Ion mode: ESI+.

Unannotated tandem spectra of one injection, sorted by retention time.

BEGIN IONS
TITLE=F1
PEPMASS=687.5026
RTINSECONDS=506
299.0617 2
308.2445 2
311.2949 2
359.0294 3
375.1909 2
684.4716 3
684.5162 2
684.9642 2
685.4797 10
687.5004 100
END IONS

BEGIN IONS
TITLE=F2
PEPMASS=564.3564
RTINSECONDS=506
130.0578 18
175.0962 18
227.2014 67
277.2154 19
293.1747 23
517.9532 19
561.4095 25
562.4514 20
562.5669 49
564.3546 100
END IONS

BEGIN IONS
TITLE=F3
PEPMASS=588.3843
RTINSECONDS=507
227.2010 5
303.2466 2
319.1375 3
558.0250 6
569.4520 2
585.4773 3
585.9054 3
586.0475 8
586.4203 6
588.3863 100
END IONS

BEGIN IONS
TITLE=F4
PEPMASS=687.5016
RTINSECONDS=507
265.1030 1
277.1606 2
283.2628 2
310.2782 2
371.0982 1
403.2597 1
684.9358 1
685.4146 1
685.4857 6
687.5032 100
END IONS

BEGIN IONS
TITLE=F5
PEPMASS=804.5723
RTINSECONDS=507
117.0869 41
175.1301 52
184.0726 37
186.1210 50
215.1340 30
233.1739 51
273.1886 30
800.5358 24
801.5693 100
802.5840 55
END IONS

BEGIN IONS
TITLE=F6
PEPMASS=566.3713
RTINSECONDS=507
89.0583 2
227.1992 6
310.3123 2
397.1075 2
552.4995 2
564.3184 2
564.3559 4
564.4184 2
564.8680 2
566.3726 100
END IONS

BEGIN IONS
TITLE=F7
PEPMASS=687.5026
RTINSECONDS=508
81.0294 2
133.0845 3
251.0875 2
323.2617 3
684.4802 4
684.9876 3
685.3406 3
685.4988 11
685.9133 3
687.5024 100
END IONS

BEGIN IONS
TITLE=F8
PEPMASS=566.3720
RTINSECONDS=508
157.0860 1
227.1950 5
261.1501 1
441.3181 2
551.2258 1
563.3484 2
563.4027 3
563.9001 2
564.3912 3
566.3694 100
END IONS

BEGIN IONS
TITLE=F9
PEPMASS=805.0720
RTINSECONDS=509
117.0912 100
175.1320 37
184.0720 24
186.1230 53
233.1776 31
273.1843 53
302.2085 44
801.5631 39
802.5247 30
803.5541 43
END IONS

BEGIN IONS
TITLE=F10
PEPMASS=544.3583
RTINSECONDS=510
95.0859 4
227.1983 4
228.1988 3
249.1875 3
311.2995 3
423.2027 3
525.3541 3
541.3990 5
542.4481 3
544.3586 100
END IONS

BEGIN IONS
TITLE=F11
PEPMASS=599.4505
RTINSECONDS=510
123.1310 3
187.0834 2
206.9702 2
230.7863 3
245.1227 3
561.5063 2
576.5225 2
596.4404 3
597.4474 5
599.4495 100
END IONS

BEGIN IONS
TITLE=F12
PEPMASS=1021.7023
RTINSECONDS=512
227.2005 8
228.2028 4
741.4710 2
821.5284 2
1017.7527 5
1018.6747 3
1018.7214 4
1019.6683 3
1019.7137 3
1021.7028 100
END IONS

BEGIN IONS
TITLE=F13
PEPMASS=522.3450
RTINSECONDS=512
148.0507 9
185.0689 10
201.1863 11
233.0857 9
235.1439 10
279.2259 10
283.2617 10
332.2885 9
520.3907 12
522.3450 100
END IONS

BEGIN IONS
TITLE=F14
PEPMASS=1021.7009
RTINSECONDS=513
227.2008 7
309.2262 3
309.2761 3
1017.1352 5
1017.6652 5
1017.7286 7
1018.6216 4
1018.6862 5
1019.7026 4
1021.7025 100
END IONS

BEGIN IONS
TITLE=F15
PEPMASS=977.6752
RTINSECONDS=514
227.1992 3
228.2025 2
443.3009 1
973.6313 2
973.6841 2
973.7295 2
974.6284 2
974.7164 2
975.6722 3
977.6765 100
END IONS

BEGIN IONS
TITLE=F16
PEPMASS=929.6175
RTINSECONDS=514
240.1411 9
309.2786 8
925.5822 6
925.6604 18
926.6343 9
927.5909 17
927.6780 18
928.0487 6
928.1112 5
929.6164 100
END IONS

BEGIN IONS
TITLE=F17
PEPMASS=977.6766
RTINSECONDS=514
227.1983 2
777.4996 1
778.5040 1
973.6203 2
973.7117 4
974.6764 2
974.7349 2
975.6433 1
976.1368 2
977.6745 100
END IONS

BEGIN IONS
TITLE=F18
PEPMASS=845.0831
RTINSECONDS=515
184.0725 19
307.2592 9
309.2770 16
311.2931 11
841.5872 28
841.6703 10
842.0062 13
842.5580 24
842.6089 14
845.0814 100
END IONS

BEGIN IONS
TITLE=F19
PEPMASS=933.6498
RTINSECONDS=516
227.1995 4
228.2048 3
733.4693 2
734.4780 2
929.5716 2
929.6923 4
930.5856 2
931.5853 2
931.6450 3
933.6503 100
END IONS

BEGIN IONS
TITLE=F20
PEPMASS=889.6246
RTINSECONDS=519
227.1989 3
228.2003 1
689.4464 1
690.4634 1
885.5881 2
885.6686 1
886.5984 1
886.6624 1
887.6259 2
889.6241 100
END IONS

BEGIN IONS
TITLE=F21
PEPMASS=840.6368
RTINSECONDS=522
227.2008 100
228.2019 16
635.4109 16
836.6169 16
837.0229 24
837.0831 16
838.0441 16
838.5513 17
838.5927 25
840.6440 88
END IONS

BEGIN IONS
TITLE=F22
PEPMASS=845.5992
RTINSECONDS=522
841.5468 2
841.6112 3
841.6440 3
842.5286 3
842.6027 2
842.6451 2
843.5696 6
843.6589 2
844.0817 7
845.5978 100
END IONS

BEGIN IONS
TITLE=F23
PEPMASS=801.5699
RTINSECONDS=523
227.2045 3
283.2531 3
309.2785 5
797.5160 4
797.6202 3
798.0220 3
798.5328 4
799.5318 5
799.6094 4
801.5709 100
END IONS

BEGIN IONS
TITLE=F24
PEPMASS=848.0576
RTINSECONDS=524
175.1332 20
233.1769 22
283.2672 15
307.2649 12
309.2810 14
844.5773 41
845.0867 49
845.5958 100
846.0772 12
848.0576 15
END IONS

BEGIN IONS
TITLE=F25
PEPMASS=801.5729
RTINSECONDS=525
184.0761 3
233.1731 3
309.2793 2
635.4649 2
797.5016 4
797.5992 3
798.5190 2
799.5233 5
799.5667 6
801.5698 100
END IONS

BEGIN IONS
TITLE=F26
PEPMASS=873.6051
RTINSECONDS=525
184.0775 21
307.2650 12
309.2813 14
759.4997 11
869.5743 12
869.6188 11
870.0624 27
870.5826 32
871.6335 15
873.6003 100
END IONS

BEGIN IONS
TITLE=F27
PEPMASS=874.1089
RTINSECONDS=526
307.2642 8
309.2811 8
786.5243 8
870.0691 7
870.1183 8
870.5750 11
871.5303 12
871.6456 20
872.5912 18
874.1063 100
END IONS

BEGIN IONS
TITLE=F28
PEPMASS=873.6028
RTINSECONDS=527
211.1239 5
253.1086 5
869.5850 11
869.6332 9
870.0717 20
870.5758 13
871.1183 12
871.5703 6
871.6243 8
873.6032 100
END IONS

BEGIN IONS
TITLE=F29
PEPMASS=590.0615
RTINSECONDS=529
157.0971 10
185.0037 8
307.1932 11
319.1905 15
333.2545 9
571.5268 10
587.4177 11
587.5467 26
588.5491 16
590.0663 100
END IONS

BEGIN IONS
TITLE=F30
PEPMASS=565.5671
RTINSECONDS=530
137.1077 14
281.2971 12
282.2780 82
283.2883 16
299.3063 16
309.3244 8
310.3087 78
311.3154 27
327.3336 14
565.5681 100
END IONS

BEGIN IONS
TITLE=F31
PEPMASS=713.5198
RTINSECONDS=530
217.1030 10
283.2641 7
307.2711 8
309.2743 8
710.4724 18
710.5566 7
710.9700 11
711.4307 11
711.4937 23
713.5172 100
END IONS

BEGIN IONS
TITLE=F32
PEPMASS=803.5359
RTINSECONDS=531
307.2602 33
309.2815 15
387.1888 10
715.4782 10
799.5765 17
800.0026 11
801.5180 17
801.5637 29
801.6262 17
803.5295 100
END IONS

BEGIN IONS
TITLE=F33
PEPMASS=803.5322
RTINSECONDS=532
307.2616 32
309.2773 16
733.9400 9
799.5469 12
800.0217 10
800.5489 9
801.0265 10
801.5093 19
801.5732 32
803.5348 100
END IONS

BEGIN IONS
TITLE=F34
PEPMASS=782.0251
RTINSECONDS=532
175.1411 14
283.2635 16
307.2689 14
309.2775 55
311.2904 24
323.2549 20
779.5048 31
779.5607 16
780.5145 45
782.0216 100
END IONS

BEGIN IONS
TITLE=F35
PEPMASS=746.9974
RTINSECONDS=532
133.0851 30
283.2630 38
307.2623 51
309.2807 64
323.2771 29
563.5318 28
743.5484 50
744.4869 51
745.4952 74
746.9973 100
END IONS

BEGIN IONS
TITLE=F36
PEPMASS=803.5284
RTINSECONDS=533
93.0717 6
95.0808 6
309.2787 20
310.2820 8
724.4853 7
799.6138 7
800.0186 9
801.0450 11
801.5958 14
803.5319 100
END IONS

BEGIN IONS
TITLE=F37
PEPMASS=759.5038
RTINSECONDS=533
243.0742 9
307.2630 15
309.2785 18
310.2821 10
321.1628 10
744.5151 9
756.1473 9
757.5241 40
757.6190 10
759.5073 100
END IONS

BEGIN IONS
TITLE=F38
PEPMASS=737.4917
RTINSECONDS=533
307.2667 17
309.2790 31
311.2906 15
734.5299 10
734.9975 11
735.3380 9
735.4623 17
735.5050 20
735.5685 9
737.4928 100
END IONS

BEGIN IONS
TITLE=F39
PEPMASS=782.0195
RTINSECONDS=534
217.1137 11
307.2612 20
309.2788 48
323.2598 11
587.6454 9
778.5159 11
779.5385 25
779.9896 10
780.5084 41
782.0173 100
END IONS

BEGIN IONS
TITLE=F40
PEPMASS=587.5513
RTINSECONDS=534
117.0903 6
303.1626 5
305.1648 6
413.9776 5
475.9890 6
558.0204 35
584.3893 8
585.3815 8
586.0441 20
587.5461 100
END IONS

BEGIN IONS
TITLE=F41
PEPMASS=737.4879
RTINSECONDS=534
121.1011 7
133.0839 12
307.2598 10
309.2805 12
684.1158 8
734.4946 13
735.4686 11
735.5019 14
735.5476 13
737.4972 100
END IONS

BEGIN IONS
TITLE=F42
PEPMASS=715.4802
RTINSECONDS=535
177.1114 12
277.1364 12
283.2637 17
308.2695 11
309.2772 34
311.2934 12
712.5674 11
713.5013 22
713.9724 19
715.4794 100
END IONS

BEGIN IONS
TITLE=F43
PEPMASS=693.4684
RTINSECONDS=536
125.0494 10
149.1306 15
190.9008 10
307.2656 17
309.2765 12
405.2163 11
438.8311 10
691.4548 17
691.5104 22
693.4609 100
END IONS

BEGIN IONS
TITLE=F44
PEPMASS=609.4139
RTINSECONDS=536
191.1341 14
227.8073 15
275.0919 12
311.3138 14
416.2896 12
460.7811 16
533.2413 15
606.0307 12
607.3964 24
609.4091 100
END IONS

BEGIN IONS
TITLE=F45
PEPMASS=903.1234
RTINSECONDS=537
117.0914 10
283.2585 9
646.4244 9
734.4876 10
899.6019 15
900.6226 10
900.6749 9
901.1287 12
901.6140 34
903.1284 100
END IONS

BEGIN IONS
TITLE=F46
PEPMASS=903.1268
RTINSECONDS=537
133.0865 10
309.2782 7
311.2938 7
737.4918 8
899.6419 15
900.1083 9
900.6311 13
901.0773 6
901.6190 29
903.1246 100
END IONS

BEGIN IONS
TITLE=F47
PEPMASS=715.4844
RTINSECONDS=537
211.0918 7
279.1272 6
283.2559 8
307.2650 7
309.2714 6
371.2471 6
657.4534 10
712.4657 6
713.5186 8
715.4769 100
END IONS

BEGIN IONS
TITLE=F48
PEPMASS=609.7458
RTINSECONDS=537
131.0625 7
151.1582 9
157.1211 7
221.2310 6
267.1777 8
324.3000 7
424.2841 7
569.4737 8
606.4479 8
609.7455 100
END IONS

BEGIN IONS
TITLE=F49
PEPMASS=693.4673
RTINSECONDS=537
108.0852 18
109.0987 12
123.1140 11
209.1390 11
307.2665 18
309.2777 18
310.2825 10
691.4689 21
691.9447 10
693.4650 100
END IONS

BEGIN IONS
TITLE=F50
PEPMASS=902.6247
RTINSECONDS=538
117.0931 5
310.2852 4
737.4879 4
898.5659 4
898.6001 4
899.0846 5
899.5704 5
899.6545 5
900.6315 12
902.6215 100
END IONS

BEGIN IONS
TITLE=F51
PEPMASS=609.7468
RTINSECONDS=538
195.1775 8
233.1713 11
239.0898 12
243.1615 8
422.2455 8
606.4301 10
606.4814 8
606.7841 8
607.3989 11
609.7449 100
END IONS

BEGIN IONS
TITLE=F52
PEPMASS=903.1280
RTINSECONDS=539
309.2777 5
736.9691 5
819.5286 5
899.5570 5
899.6282 7
900.1467 10
900.6022 5
900.6997 5
901.6110 13
903.1227 100
END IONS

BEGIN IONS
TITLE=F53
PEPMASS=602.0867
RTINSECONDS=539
175.1314 7
209.0835 11
247.8363 9
255.1619 7
302.7111 11
411.3615 100
411.4164 8
412.3637 42
496.3303 8
503.3311 7
END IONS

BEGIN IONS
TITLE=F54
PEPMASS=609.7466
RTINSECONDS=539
203.0553 9
260.2392 9
397.2551 9
467.2339 9
584.4130 9
588.5278 13
606.4412 10
607.3220 17
607.4131 10
609.7440 100
END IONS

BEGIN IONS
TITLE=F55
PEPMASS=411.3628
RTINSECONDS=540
81.0695 8
147.1043 4
163.1484 5
201.1238 4
217.1042 4
311.2608 5
339.8236 6
395.3757 8
409.3692 8
411.3633 100
END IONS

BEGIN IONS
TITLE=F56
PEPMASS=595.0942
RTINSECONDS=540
99.0793 15
108.0844 19
117.0876 36
186.1195 24
195.8037 18
196.1342 13
233.1750 18
273.1887 17
411.3624 100
412.3609 19
END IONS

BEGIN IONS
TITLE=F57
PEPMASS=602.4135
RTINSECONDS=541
81.0305 9
215.1476 19
233.1730 8
273.1806 13
317.1693 30
411.3622 100
412.3591 19
460.4232 9
525.3411 10
599.3838 16
END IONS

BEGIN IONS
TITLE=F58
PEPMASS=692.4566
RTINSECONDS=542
190.9017 24
309.2758 27
325.2108 16
612.4662 23
689.4819 18
689.5458 20
690.4542 32
690.4870 23
690.9441 17
692.4664 100
END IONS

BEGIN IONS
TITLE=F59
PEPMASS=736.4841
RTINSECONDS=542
89.0581 18
243.1276 11
375.3235 12
517.3723 11
583.3939 12
668.4014 11
733.9889 21
734.5148 13
734.9649 11
736.4845 100
END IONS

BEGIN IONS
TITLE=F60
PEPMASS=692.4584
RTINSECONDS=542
177.1091 17
190.8961 36
192.0712 17
213.1656 18
435.9844 19
467.3076 23
681.9859 19
689.4662 22
689.9272 33
692.4673 100
END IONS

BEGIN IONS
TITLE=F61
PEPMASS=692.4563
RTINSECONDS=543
190.9028 46
191.9048 56
248.1582 41
267.8532 42
307.2635 100
310.2802 75
312.2955 42
659.6832 41
689.4641 56
690.4751 65
END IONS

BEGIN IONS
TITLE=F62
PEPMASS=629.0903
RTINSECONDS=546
117.0936 14
190.8972 13
208.9197 12
253.1060 12
253.1442 18
368.7289 13
574.3762 17
625.8914 15
627.5541 13
629.0960 100
END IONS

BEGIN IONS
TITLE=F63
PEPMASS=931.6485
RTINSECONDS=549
182.0555 6
309.2784 8
659.4865 7
806.1185 6
871.2908 8
927.6358 6
928.6680 9
929.1872 10
929.6455 7
931.6428 100
END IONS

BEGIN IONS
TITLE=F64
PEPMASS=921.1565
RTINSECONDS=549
117.0901 100
157.1259 42
175.1314 77
176.1351 43
233.1723 43
244.1622 48
273.1888 58
916.6053 41
919.5750 54
919.6403 61
END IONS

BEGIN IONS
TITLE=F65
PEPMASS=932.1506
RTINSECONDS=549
117.0898 11
323.2357 8
848.5772 9
849.0641 9
928.5919 10
928.6678 8
929.1721 9
930.0975 9
930.6439 32
932.1429 100
END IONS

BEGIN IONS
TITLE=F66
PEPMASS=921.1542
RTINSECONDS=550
117.0903 89
175.1341 50
272.1783 100
302.2032 41
505.3442 43
790.9783 41
917.1218 77
919.3232 48
919.6367 64
921.1417 37
END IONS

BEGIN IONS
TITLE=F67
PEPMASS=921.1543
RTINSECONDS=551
99.0793 30
117.0908 100
157.1041 26
244.1675 32
331.2296 39
789.9978 32
917.1275 71
917.6296 30
918.6314 39
919.3010 24
END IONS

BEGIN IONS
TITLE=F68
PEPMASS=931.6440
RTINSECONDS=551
157.0978 4
186.1201 4
195.1068 4
277.1848 5
325.2607 4
351.2166 4
614.9394 4
790.5392 4
929.6859 11
931.6444 100
END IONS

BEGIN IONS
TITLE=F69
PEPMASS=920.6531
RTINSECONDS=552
101.0947 61
117.0902 100
175.1290 63
244.1616 51
302.2060 49
309.2797 48
677.9869 55
916.6055 82
917.1443 60
917.6326 58
END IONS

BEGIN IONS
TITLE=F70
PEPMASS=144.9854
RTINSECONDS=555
83.0743 3
102.0611 3
104.0724 5
121.9654 100
122.9705 3
123.9659 7
131.9610 58
133.9581 7
144.9821 37
END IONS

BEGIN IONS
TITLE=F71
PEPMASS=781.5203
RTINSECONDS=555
119.0897 19
175.1361 24
233.1727 27
307.2708 20
311.2846 38
398.3083 24
777.7114 19
778.5307 19
778.6146 22
781.5126 100
END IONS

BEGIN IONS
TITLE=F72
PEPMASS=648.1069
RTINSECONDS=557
175.1312 21
286.8631 14
302.9702 12
435.2852 12
525.3514 13
539.3631 12
595.9797 14
645.4697 25
646.4744 19
648.1053 100
END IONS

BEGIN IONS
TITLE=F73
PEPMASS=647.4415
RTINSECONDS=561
193.1246 36
309.1276 31
344.9589 29
360.7602 29
383.2273 40
644.4470 38
645.3770 33
645.4402 35
645.4807 47
647.4471 100
END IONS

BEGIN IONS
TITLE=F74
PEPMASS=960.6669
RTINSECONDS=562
259.1032 10
687.7737 8
788.5613 8
789.4501 8
800.8054 8
957.0038 13
957.9891 11
958.0245 11
958.6997 9
960.6662 100
END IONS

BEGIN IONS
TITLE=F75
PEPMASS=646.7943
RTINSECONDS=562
137.1038 65
186.1246 48
233.1725 100
262.1944 51
309.2853 52
387.2031 59
467.8068 49
474.2575 48
505.2996 49
644.5617 68
END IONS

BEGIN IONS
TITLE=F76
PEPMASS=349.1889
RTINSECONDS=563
197.0836 70
247.9646 89
262.0810 70
268.1611 70
293.1710 89
307.1903 85
313.0491 70
329.1435 85
333.2150 74
347.2253 100
END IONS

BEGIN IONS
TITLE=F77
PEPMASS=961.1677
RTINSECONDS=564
87.0445 6
257.8712 7
311.3036 10
339.7725 7
894.0647 6
958.1909 7
958.6779 11
959.1297 10
959.6608 12
961.1682 100
END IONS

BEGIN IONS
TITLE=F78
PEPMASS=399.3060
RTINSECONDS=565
109.0251 11
117.9571 10
173.1290 10
215.1020 11
267.9450 10
339.2617 13
367.9905 11
381.1270 12
397.2920 13
399.3072 100
END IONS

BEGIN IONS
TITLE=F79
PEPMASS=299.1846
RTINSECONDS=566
90.9776 4
174.1014 4
192.1034 5
239.1486 4
256.9188 5
263.1995 4
275.9203 4
279.2245 7
280.2373 5
299.1817 100
END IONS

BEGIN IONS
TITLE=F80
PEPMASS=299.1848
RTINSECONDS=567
89.0624 6
107.0488 8
121.0997 5
129.9888 6
157.0392 12
169.1562 11
211.1720 6
237.2271 7
283.1761 5
299.1861 100
END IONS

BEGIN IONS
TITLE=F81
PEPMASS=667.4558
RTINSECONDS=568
117.0879 8
140.0356 8
233.1741 11
244.1735 10
320.1859 10
609.3995 9
665.3387 11
665.4412 12
665.4954 8
667.4490 100
END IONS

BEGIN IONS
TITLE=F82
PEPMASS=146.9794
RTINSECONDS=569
122.9542 6
123.9636 100
133.9591 66
146.9807 49
END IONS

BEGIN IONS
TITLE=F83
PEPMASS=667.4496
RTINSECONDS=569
117.0875 7
166.1263 7
215.1465 7
247.8188 9
277.1517 7
633.9354 7
662.3003 7
665.4005 9
665.4468 11
667.4532 100
END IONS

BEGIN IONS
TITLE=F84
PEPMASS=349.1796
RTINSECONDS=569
173.0769 9
197.1000 6
203.1171 5
237.1099 4
290.1079 6
324.2006 5
347.1697 10
347.2254 7
347.2543 5
349.1819 100
END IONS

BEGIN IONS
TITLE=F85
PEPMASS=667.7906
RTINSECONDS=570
87.0437 7
267.1756 14
273.1913 9
324.8756 7
325.1165 7
583.3818 7
664.5058 8
665.4234 8
666.1099 10
667.7843 100
END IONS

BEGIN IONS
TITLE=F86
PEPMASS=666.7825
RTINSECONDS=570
181.0890 20
327.0831 25
393.2178 17
423.1967 18
467.8149 17
495.2686 35
500.9630 17
642.9910 17
664.4821 32
666.7861 100
END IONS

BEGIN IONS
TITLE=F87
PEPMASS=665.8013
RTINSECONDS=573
133.0818 69
157.0997 71
291.1570 75
367.2834 82
487.3252 86
496.2516 73
503.3199 92
518.0534 100
552.3350 73
664.0419 86
END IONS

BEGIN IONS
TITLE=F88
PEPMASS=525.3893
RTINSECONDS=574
137.1087 10
163.0961 8
190.9005 100
191.9000 17
270.0965 10
331.8268 9
481.2014 9
481.8712 10
523.3553 15
525.3908 93
END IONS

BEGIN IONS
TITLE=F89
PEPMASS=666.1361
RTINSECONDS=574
81.0312 80
116.0833 56
247.8207 58
248.1605 56
267.1793 89
273.1877 71
305.8712 100
495.2587 79
663.4514 59
664.4764 79
END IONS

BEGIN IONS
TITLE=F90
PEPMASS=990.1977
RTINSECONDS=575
175.1435 7
195.9823 7
321.2492 8
637.0160 7
716.1311 11
909.1008 7
958.6981 7
988.5695 8
988.6680 10
990.1949 100
END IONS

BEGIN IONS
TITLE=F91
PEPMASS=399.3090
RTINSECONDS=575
80.9509 7
115.9600 17
137.0439 8
197.0787 6
199.0681 7
199.9534 6
283.0950 7
347.9992 10
367.9850 6
399.3095 100
END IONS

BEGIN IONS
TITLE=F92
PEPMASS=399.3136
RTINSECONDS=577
100.0742 54
115.9633 74
117.9576 63
226.9254 76
233.0712 57
359.9995 57
361.0015 57
366.9950 61
368.0025 100
378.8385 70
END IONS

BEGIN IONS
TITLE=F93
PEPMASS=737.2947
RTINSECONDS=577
197.0825 11
264.1818 10
524.9383 11
569.3837 100
570.3813 58
570.6465 9
611.9253 9
676.5262 9
733.5096 8
735.5138 9
END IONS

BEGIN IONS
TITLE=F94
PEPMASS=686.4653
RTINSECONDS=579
190.9005 75
195.1409 67
286.8643 69
295.1054 82
525.8367 100
641.5228 69
667.4506 100
679.4763 69
683.2359 75
683.3385 78
END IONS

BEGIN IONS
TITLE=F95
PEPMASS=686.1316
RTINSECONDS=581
84.0442 22
139.0360 25
165.0876 18
343.1818 25
427.2654 20
500.2623 19
517.2385 23
578.6671 19
667.7690 23
686.1264 100
END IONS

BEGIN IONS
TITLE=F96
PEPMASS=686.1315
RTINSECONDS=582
123.0400 40
175.1325 32
197.1302 31
226.8872 32
233.1732 60
611.4093 32
612.4161 38
669.9396 29
680.4654 30
686.1252 100
END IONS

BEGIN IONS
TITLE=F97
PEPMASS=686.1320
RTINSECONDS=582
115.0750 17
117.0914 25
248.9711 12
309.2763 13
411.3818 14
516.2104 13
563.3691 16
589.3797 13
665.5086 14
686.1298 100
END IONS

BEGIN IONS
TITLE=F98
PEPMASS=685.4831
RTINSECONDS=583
215.1521 53
267.8444 84
286.8537 53
381.2126 74
496.3343 86
682.3684 56
682.9839 50
683.3361 59
683.4745 51
683.9587 100
END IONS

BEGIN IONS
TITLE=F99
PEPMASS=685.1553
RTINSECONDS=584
157.1217 68
302.1999 100
342.2189 59
349.1588 51
403.2484 57
570.3888 59
641.9512 51
642.8068 51
667.8018 52
678.8559 63
END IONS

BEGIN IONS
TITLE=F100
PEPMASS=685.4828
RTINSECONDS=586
137.1055 69
147.0109 69
174.0504 63
322.2198 69
340.2347 67
387.2393 92
403.2643 67
610.8483 100
612.3967 63
682.4227 73
END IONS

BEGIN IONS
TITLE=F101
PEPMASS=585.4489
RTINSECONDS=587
204.0730 10
251.9414 10
261.1437 12
287.9183 10
349.9734 11
378.9960 9
413.2702 9
558.0162 25
583.3506 13
585.4489 100
END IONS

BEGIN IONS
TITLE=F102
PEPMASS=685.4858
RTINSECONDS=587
101.0608 96
181.0798 62
245.0851 62
267.1737 67
302.2001 73
496.3287 100
548.3782 65
674.3463 92
681.7202 81
683.5255 92
END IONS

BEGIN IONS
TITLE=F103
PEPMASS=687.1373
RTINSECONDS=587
117.0894 3
175.1275 3
215.1452 3
244.1630 2
273.1879 3
583.3676 3
683.5061 2
684.9657 5
685.4283 5
687.1370 100
END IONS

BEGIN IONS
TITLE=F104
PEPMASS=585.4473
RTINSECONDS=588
80.9461 5
164.9606 5
171.0594 5
201.1496 6
209.0637 5
249.1520 6
417.0261 6
558.0062 10
559.0148 5
585.4492 100
END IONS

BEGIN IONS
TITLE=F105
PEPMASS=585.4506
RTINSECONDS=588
80.9493 2
209.0809 2
268.0116 2
329.1415 2
422.0223 2
530.4032 2
558.0187 4
558.0710 2
583.8946 2
585.4490 100
END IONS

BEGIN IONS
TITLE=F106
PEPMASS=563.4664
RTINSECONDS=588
122.9362 14
209.1165 86
237.1115 91
238.1146 31
293.1735 55
310.3106 19
507.4052 38
508.4100 17
561.4101 16
563.4648 100
END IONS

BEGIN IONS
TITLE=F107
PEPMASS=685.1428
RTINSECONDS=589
186.1190 87
190.9018 54
228.8138 100
247.0382 68
286.8609 56
331.2322 59
409.1512 54
542.1210 68
681.7090 60
685.1360 91
END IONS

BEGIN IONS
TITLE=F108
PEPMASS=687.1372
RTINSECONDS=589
190.9032 2
215.1466 3
228.8168 2
248.1664 3
305.8722 2
630.8806 2
685.1501 3
685.3243 2
685.4579 6
687.1367 100
END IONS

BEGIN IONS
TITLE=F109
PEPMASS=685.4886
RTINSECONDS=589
117.0904 91
157.1035 62
175.1137 62
229.1589 56
247.8291 56
410.7682 56
553.3745 75
679.4871 95
681.7841 100
683.3317 67
END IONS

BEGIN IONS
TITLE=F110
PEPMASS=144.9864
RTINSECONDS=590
103.9558 4
121.9657 100
123.9669 3
131.9602 39
132.9638 4
133.9601 7
END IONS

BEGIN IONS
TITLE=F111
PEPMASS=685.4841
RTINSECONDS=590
99.0797 51
176.1309 47
191.1135 56
302.2146 51
460.7972 49
467.8120 100
554.3657 64
681.4652 53
681.7812 51
685.4753 73
END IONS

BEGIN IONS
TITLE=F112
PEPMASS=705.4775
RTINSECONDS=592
190.9038 33
197.0820 42
467.9663 36
490.9886 34
540.7776 41
609.7719 35
622.1093 34
698.4555 35
703.8191 36
705.4708 100
END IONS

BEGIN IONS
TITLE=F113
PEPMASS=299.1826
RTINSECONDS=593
90.9764 6
133.0874 6
137.0927 7
161.0176 9
239.1510 9
245.9217 9
267.0155 8
279.2139 8
283.1695 7
299.1803 100
END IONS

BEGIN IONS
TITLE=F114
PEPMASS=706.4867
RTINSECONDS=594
203.0460 12
228.8139 9
261.1544 9
273.1859 15
343.8953 10
349.2499 10
506.3369 9
702.9680 13
704.5131 18
706.4802 100
END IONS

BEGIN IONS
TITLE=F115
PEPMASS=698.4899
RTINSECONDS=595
228.1442 21
243.1577 19
247.8283 17
295.8566 17
695.2342 19
695.7161 28
696.1313 100
696.4641 86
696.7946 44
698.4816 24
END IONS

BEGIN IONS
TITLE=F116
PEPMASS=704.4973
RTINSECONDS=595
303.7117 57
322.4002 83
380.7496 91
446.2932 67
531.2713 59
535.0591 57
569.3164 61
594.1236 70
691.1505 59
704.5079 100
END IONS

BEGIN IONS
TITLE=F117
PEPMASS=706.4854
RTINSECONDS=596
190.8955 7
325.2162 7
467.3174 13
507.5610 9
526.3719 8
670.4551 7
673.4619 8
678.5543 8
703.4853 8
706.4814 100
END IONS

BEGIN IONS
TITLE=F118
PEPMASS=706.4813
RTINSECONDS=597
117.0816 5
186.1227 8
267.1789 5
347.1920 4
628.4304 4
703.4872 6
703.6194 4
703.8749 5
704.4970 11
706.4850 100
END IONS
